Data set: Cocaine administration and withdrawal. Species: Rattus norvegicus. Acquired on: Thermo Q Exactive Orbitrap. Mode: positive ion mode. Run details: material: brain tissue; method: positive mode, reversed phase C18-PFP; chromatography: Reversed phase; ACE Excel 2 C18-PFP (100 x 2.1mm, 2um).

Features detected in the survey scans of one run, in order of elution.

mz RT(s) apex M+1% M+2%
699.0 123 1.0e5 40 11
257.0 123 1.0e5 - -
767.9 123 8.8e4 - -
380.2 123 6.7e4 - -
756.4 123 5.9e4 - -
589.9 123 5.7e4 13 -
203.2 123 4.2e4 - -
386.1 124 1.2e5 14 -
180.2 124 9.8e4 - -
578.3 124 9.0e4 55 10
341.4 124 7.7e4 - -
232.1 124 1.1e5 - -
578.1 124 7.9e4 - -
201.1 124 5.9e4 - -
428.0 124 5.8e4 - -
381.1 124 5.1e4 - -
364.2 124 4.1e4 35 -
202.0 124 3.7e4 - -
451.1 124 3.6e4 - -
452.2 124 3.5e4 - -
665.7 124 3.3e4 - -
666.3 125 5.6e4 - -
233.2 125 4.7e4 - -
213.0 125 4.4e4 - -
231.2 125 4.4e4 - -
264.0 125 4.2e4 - -
351.3 125 4.2e4 - -
230.1 125 3.4e4 - -
418.1 125 1.3e5 - -
212.1 125 1.2e5 - -
210.1 125 9.6e4 - -
229.0 125 8.8e4 - -
419.2 125 6.6e4 - -
420.2 125 4.4e4 29 -
209.2 125 3.9e4 - -
598.1 125 3.6e4 - -
293.2 125 3.4e4 - -
551.0 126 9.5e4 32 -
429.1 126 4.3e4 29 -
438.6 126 9.4e4 - -
